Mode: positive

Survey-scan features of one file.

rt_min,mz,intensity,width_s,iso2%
6.44,195.136,3.8e1,3,-
6.44,149.132,2.2e1,4,-
6.47,419.088,8.2e1,4,-
6.47,729.189,7.1e1,3,-
6.49,405.110,3.4e1,3,-
6.49,130.965,6.2e1,19,-
6.55,699.187,5.0e1,3,-
6.56,186.954,3.8e1,9,-
6.62,800.282,5.3e1,3,-
6.62,769.355,5.1e1,3,-
6.62,315.229,4.6e1,2,-
6.62,729.362,2.6e1,3,-
6.62,271.200,2.3e1,3,-
6.63,567.308,6.0e1,3,-
6.63,301.250,3.4e1,2,-
6.64,549.302,9.3e1,3,-
6.69,130.966,6.6e1,38,-
6.70,145.931,2.0e1,5,-
6.71,112.015,3.1e1,23,-
6.72,317.241,3.0e1,3,-
6.77,128.951,5.9e1,62,-
6.77,186.955,4.5e1,11,-
6.77,111.983,2.6e1,12,-
6.80,285.166,7.3e1,3,-
6.81,141.961,3.8e1,11,-
6.83,115.963,2.1e1,20,-
6.88,113.963,6.1e1,101,-
6.93,186.958,4.4e1,10,-
6.93,141.961,3.5e1,5,-
6.93,112.013,2.3e1,5,-
6.94,415.150,7.1e1,3,-
6.95,113.965,7.5e1,18,-
6.98,271.058,3.5e1,3,-
7.00,557.159,4.1e1,5,-
7.00,616.279,2.7e1,3,-
7.04,141.961,4.1e1,8,-
7.06,186.956,4.4e1,18,-
7.07,601.316,4.3e1,5,-
7.08,330.071,3.8e1,2,-
7.09,430.000,3.1e1,2,-
7.11,549.131,6.2e1,2,-
7.12,141.955,3.1e1,9,-
7.15,692.344,5.2e1,3,-
7.15,709.377,3.4e1,4,-
7.15,1094.490,2.9e1,3,-
7.15,682.207,2.6e1,2,-
7.16,681.417,9.5e1,3,-
7.16,213.147,9.0e1,3,-
7.16,708.363,8.8e1,4,-
7.16,585.412,8.4e1,2,-
7.16,235.169,8.3e1,4,-
7.16,367.185,7.1e1,4,-
7.16,159.115,6.5e1,3,-
7.16,360.272,5.0e1,4,-
7.16,1092.503,4.8e1,2,-
7.16,387.143,4.7e1,3,-
7.16,719.357,3.4e1,4,-
7.16,167.141,3.0e1,4,-
7.16,1039.591,2.3e1,3,-
7.16,567.396,2.2e1,2,-
7.17,177.127,8.4e1,3,-
7.17,307.081,6.0e1,4,-
7.17,277.207,4.8e1,4,-
7.17,133.100,4.6e1,4,-
7.17,171.102,2.9e1,3,-
7.17,239.172,2.8e1,3,-
7.18,374.283,5.1e1,3,-
7.20,557.159,5.1e1,3,-
7.26,616.289,3.0e1,3,-
7.26,169.979,2.1e1,10,-
7.28,659.130,3.0e1,4,-
7.29,111.986,2.2e1,10,-
7.31,331.075,2.1e1,4,-
7.31,154.991,2.1e1,6,-
7.32,186.956,4.2e1,17,-
7.36,130.966,5.9e1,20,-
7.37,110.017,3.0e1,15,-
7.37,115.964,2.0e1,19,-
7.39,226.179,3.1e1,3,-
7.41,433.111,3.4e1,4,-
7.42,396.217,6.3e1,4,-
7.42,473.131,5.2e1,5,-
7.42,432.102,4.4e1,3,-
7.42,127.037,3.0e1,3,-
7.46,128.948,4.5e1,5,-
7.47,154.986,2.3e1,6,-
7.52,285.060,5.0e1,4,-
7.53,238.064,6.8e1,4,-
7.53,251.123,6.6e1,3,-
7.53,211.134,4.1e1,4,-
7.53,279.091,2.8e1,4,-
7.53,323.081,8.2e1,3,-
7.53,510.181,7.9e1,3,-
7.53,283.061,6.2e1,3,-
7.56,525.138,2.7e1,4,-
7.58,267.063,5.3e1,5,-
7.59,1101.549,3.0e1,3,-
7.59,607.449,9.6e1,3,-
7.59,196.142,9.1e1,4,-
7.59,713.406,8.4e1,4,-
7.59,133.099,7.1e1,3,-
7.59,348.268,6.7e1,4,-
7.59,135.115,6.4e1,4,-
7.59,596.293,5.9e1,4,-
7.59,167.142,4.8e1,4,-
7.59,171.102,4.2e1,4,-
7.59,696.388,4.1e1,3,-
7.59,736.369,3.7e1,3,-
7.59,125.095,2.7e1,3,-
7.59,107.085,2.5e1,3,-
7.59,253.072,2.3e1,5,-
7.60,1097.548,8.9e1,3,-
7.60,699.424,7.4e1,4,-
7.60,589.441,4.9e1,3,-
7.60,723.394,4.6e1,3,-
7.60,161.133,2.6e1,2,-
7.60,1046.656,2.4e1,3,-
7.60,779.307,2.3e1,4,-
7.60,882.475,2.2e1,3,-
7.61,376.299,5.7e1,4,-
7.61,481.315,5.5e1,3,-
7.61,301.251,4.3e1,4,-
7.61,151.113,2.8e1,4,-
7.61,705.439,2.1e1,3,-
7.62,612.292,6.3e1,4,-
7.64,165.130,5.0e1,4,-
7.64,147.112,2.5e1,4,-
7.66,600.302,2.7e1,4,-
7.67,269.226,4.3e1,3,-
7.67,575.275,2.6e1,3,-
7.68,599.312,4.5e1,5,-
7.68,601.308,2.7e1,3,-
7.69,598.310,4.6e1,5,-
7.70,133.100,9.1e1,4,-
7.70,480.235,8.9e1,3,-
7.70,137.129,8.5e1,5,-
7.70,750.301,7.9e1,3,-
7.70,135.115,7.8e1,4,-
7.70,105.069,5.8e1,3,-
7.70,121.099,5.2e1,4,-
7.70,752.302,4.7e1,3,-
7.70,761.288,4.2e1,3,-
7.70,123.079,3.3e1,4,-
7.70,167.141,3.3e1,4,-
7.70,488.230,2.9e1,3,-
7.70,267.095,2.5e1,3,-
7.70,137.095,2.3e1,3,-
7.70,454.274,2.0e1,3,-
7.70,538.154,2.0e1,2,-
7.70,749.295,9.6e1,3,-
7.70,1462.663,3.3e1,3,-
7.70,489.230,2.3e1,2,-
7.71,504.213,4.7e1,4,-
7.71,167.145,2.4e1,4,-
7.71,501.180,2.0e1,4,-
7.76,186.958,3.8e1,5,-
7.80,112.015,3.3e1,11,-
7.82,351.214,2.5e1,3,-
7.84,115.963,2.0e1,5,-
7.85,141.960,3.4e1,9,-
7.85,111.979,2.3e1,4,-
7.86,111.983,2.2e1,26,-
7.90,524.258,2.9e1,3,-
7.90,110.018,2.7e1,10,-
7.93,257.223,9.6e1,3,-
7.93,602.351,5.2e1,3,-
7.93,505.275,4.8e1,6,-
7.93,141.958,4.1e1,4,-
7.93,684.256,2.2e1,4,-
7.94,682.264,3.7e1,3,-
7.95,551.305,7.4e1,4,-
7.95,284.240,2.6e1,5,-
7.96,283.240,8.6e1,4,-
7.96,487.280,4.3e1,4,-
7.96,1222.549,3.9e1,3,-
7.96,641.233,3.8e1,3,-
7.96,1191.616,2.9e1,4,-
7.96,616.362,2.3e1,2,-
7.97,485.285,5.4e1,3,-
7.97,636.227,5.2e1,4,-
7.97,583.300,2.9e1,4,-
7.97,606.299,2.2e1,4,-
7.97,547.290,8.8e1,4,-
7.97,299.234,7.3e1,4,-
7.97,529.267,4.2e1,4,-
7.97,511.268,3.4e1,3,-
8.00,115.965,2.4e1,17,-
8.02,139.988,2.1e1,8,-
8.07,301.253,5.0e1,4,-
8.09,576.141,2.2e1,4,-
8.13,186.956,4.4e1,25,-
8.15,139.983,2.3e1,5,-
8.15,149.023,2.2e1,3,-
8.17,128.954,5.1e1,5,-
8.23,113.965,5.3e1,6,-
8.29,111.985,2.1e1,10,-
8.30,130.966,6.0e1,82,-
8.34,154.992,2.1e1,3,-
8.38,141.959,4.7e1,24,-
8.38,181.120,3.4e1,4,-
8.40,111.984,2.4e1,9,-
8.41,353.227,3.6e1,5,-
8.41,115.964,2.2e1,12,-
8.45,497.304,3.4e1,8,-
8.46,186.958,5.1e1,56,-
8.48,141.960,4.7e1,8,-
8.52,265.104,6.1e1,4,-
8.58,111.986,2.2e1,10,-
8.62,128.951,5.2e1,34,-
8.63,432.238,2.9e1,4,-
8.63,110.017,2.6e1,47,-
8.65,141.957,3.5e1,6,-
8.67,115.964,2.2e1,14,-
8.73,113.963,6.2e1,81,-
8.75,141.961,4.8e1,22,-
8.90,154.990,2.0e1,5,-
8.90,275.194,7.9e1,5,-
8.90,334.227,2.6e1,4,-
8.91,128.952,5.1e1,17,-
9.03,111.985,2.2e1,12,-
9.07,115.964,2.0e1,22,-
9.09,139.990,2.4e1,7,-
9.11,486.092,8.2e1,5,-
9.11,268.123,3.9e1,4,-
9.12,369.167,9.6e1,4,-
9.12,281.101,9.5e1,4,-
9.12,724.211,7.3e1,2,-
9.12,487.099,6.0e1,4,-
9.12,147.063,4.3e1,4,-
9.12,792.384,3.8e1,3,-
9.12,608.220,3.3e1,3,-
9.12,321.037,2.9e1,5,-
9.12,127.040,2.4e1,2,-
9.12,406.217,2.4e1,3,-
9.12,609.208,2.1e1,4,-
9.12,607.215,2.0e1,2,-
9.12,488.261,4.7e1,3,-
9.12,119.051,2.8e1,4,-
9.12,323.038,2.6e1,4,-
9.15,288.287,5.9e1,4,-
9.16,391.282,3.2e1,4,-
9.18,258.246,4.2e1,5,-
9.18,258.241,4.9e1,4,-
9.19,111.982,2.8e1,12,-
9.20,141.959,3.5e1,10,-
9.23,128.951,5.4e1,66,-
9.23,186.954,3.5e1,5,-
9.32,139.989,2.5e1,14,-
9.35,110.017,3.0e1,38,-
9.36,115.967,2.1e1,8,-
9.43,139.984,2.0e1,6,-
9.45,186.960,3.9e1,4,-
9.45,115.963,2.1e1,17,-
9.54,139.988,2.0e1,3,-
9.57,269.225,2.6e1,6,-
9.58,186.961,3.6e1,6,-
9.61,100.507,2.7e1,13,-
9.62,141.959,3.6e1,14,-
9.64,139.989,2.4e1,8,-
9.66,110.019,2.6e1,13,-
9.71,333.202,3.1e1,4,-
9.71,111.983,2.3e1,14,-
9.72,141.963,4.7e1,12,-
9.73,110.017,3.1e1,31,-
9.78,113.964,5.4e1,25,-
9.79,1191.373,3.5e1,4,-
9.79,1179.612,3.3e1,4,-
9.79,943.507,2.0e1,4,-
9.80,953.486,2.5e1,7,-
9.80,944.096,2.3e1,3,-
9.80,943.491,2.3e1,7,-
9.81,944.484,2.3e1,3,-
9.81,953.677,2.0e1,4,-
9.82,186.956,4.1e1,23,-
9.82,953.091,2.4e1,6,-
9.82,943.893,2.3e1,8,-
9.83,1179.371,3.3e1,7,-
9.83,953.290,3.1e1,6,-
9.83,1179.122,2.5e1,8,-
9.84,141.960,3.9e1,30,-
9.85,139.990,2.3e1,9,-
9.98,387.187,3.4e1,3,-
9.98,139.992,2.0e1,3,-
10.00,130.967,3.6e1,47,-
10.04,186.958,3.2e1,25,-
10.05,111.982,2.2e1,17,-
10.07,446.251,7.9e1,4,-
10.08,437.191,7.7e1,3,5
10.09,113.964,5.5e1,39,-
10.11,115.966,2.4e1,14,-
10.11,100.509,2.1e1,9,-
10.14,139.988,3.1e1,10,-
10.16,360.306,7.5e1,5,-
10.16,293.211,2.7e1,3,-
10.16,253.211,2.3e1,4,-
10.17,346.294,7.9e1,5,-
10.17,191.178,2.9e1,5,-
10.17,293.206,2.6e1,5,-
10.18,135.117,3.8e1,5,-
10.20,335.219,2.0e1,5,-
10.21,128.952,4.1e1,11,-
10.23,1032.516,5.0e1,7,-
10.25,1032.532,5.7e1,6,-
10.27,158.961,8.2e1,26,-
10.27,338.236,4.1e1,4,-
10.27,382.262,2.7e1,4,-
10.28,346.290,7.7e1,5,-
10.29,191.176,3.3e1,4,-
10.29,297.240,2.4e1,4,-
10.30,360.312,7.6e1,6,-
10.30,135.116,3.8e1,5,-
10.31,571.237,6.0e1,5,-
10.31,1045.497,5.6e1,4,-
10.31,366.647,4.5e1,5,-
10.31,573.236,2.8e1,3,-
10.32,1381.197,6.9e1,3,-
10.32,715.326,4.4e1,3,-
10.32,285.117,2.3e1,5,-
10.32,729.305,2.1e1,4,-
10.32,616.301,2.0e1,3,-
10.33,1406.632,9.9e1,4,-
10.33,368.141,9.4e1,5,-
10.33,367.642,9.0e1,6,-
10.33,722.433,8.5e1,4,-
10.33,1353.724,8.3e1,3,-
10.33,673.300,7.6e1,3,8
10.33,569.240,7.2e1,5,-
10.33,633.277,6.7e1,4,-
10.33,1335.729,6.3e1,2,-
10.33,723.427,5.0e1,3,-
10.33,568.226,3.9e1,4,-
10.33,615.306,3.9e1,5,-
10.33,821.417,3.8e1,2,-
10.33,279.225,3.6e1,5,-
10.33,358.158,3.6e1,4,-
10.33,593.239,4.4e1,3,-
10.33,406.179,3.5e1,3,-
10.33,709.418,3.5e1,4,-
10.33,730.778,3.1e1,5,-
10.33,731.791,3.0e1,4,-
10.33,741.281,2.9e1,5,-
10.34,572.241,2.9e1,5,-
10.34,285.221,2.7e1,3,-
10.34,772.279,2.1e1,4,-
10.38,390.320,6.4e1,5,-
10.38,139.988,2.8e1,14,-
10.38,404.338,7.4e1,4,-
10.38,382.257,3.8e1,5,-
10.40,474.251,2.4e1,2,-
10.40,115.964,2.0e1,8,-
10.41,337.235,2.4e1,2,-
10.44,110.018,2.2e1,12,-
10.45,141.960,4.7e1,10,-
10.47,516.307,2.6e1,5,-
10.48,181.124,6.1e1,4,-
10.49,452.239,8.1e1,4,-
10.49,240.098,3.2e1,5,-
10.49,277.614,2.7e1,4,-
10.49,544.765,2.5e1,4,-
10.49,1032.540,2.4e1,4,-
10.49,412.207,5.9e1,4,-
10.49,286.620,3.1e1,4,-
10.49,287.618,2.6e1,4,-
10.50,184.986,2.0e1,5,-
10.54,130.964,2.6e1,4,-
10.54,100.507,2.3e1,26,-
10.55,110.017,2.7e1,13,-
10.56,139.989,3.2e1,7,-
10.58,731.777,3.1e1,5,-
10.58,735.279,2.6e1,5,-
10.59,673.296,9.3e1,4,-
10.59,733.292,7.8e1,4,-
10.59,293.212,5.9e1,4,-
10.59,571.237,5.2e1,2,-
10.59,366.141,4.8e1,3,-
10.59,716.334,2.7e1,5,-
10.60,1042.508,9.1e1,3,-
10.60,243.212,8.8e1,3,-
10.60,702.347,8.2e1,3,-
10.60,1381.698,6.6e1,3,-
10.60,1407.660,5.4e1,5,60
10.60,593.235,5.4e1,2,-
10.60,516.325,5.2e1,5,-
10.60,366.146,5.1e1,5,-
10.60,1383.186,4.8e1,3,-
10.60,1380.693,4.2e1,3,-
10.60,269.173,3.5e1,4,-
10.60,1383.693,3.2e1,3,-
10.60,703.832,3.1e1,4,-
10.60,730.789,2.7e1,3,-
10.60,1069.970,2.0e1,4,-
10.60,722.428,1.0e2,4,-
10.60,368.141,7.3e1,5,-
10.60,633.269,6.9e1,5,-
10.60,1378.717,4.9e1,3,-
10.60,569.237,4.3e1,4,-
10.60,286.120,3.7e1,3,-
10.60,358.155,3.1e1,3,-
10.60,1335.718,2.4e1,3,-
10.61,715.323,5.6e1,2,-
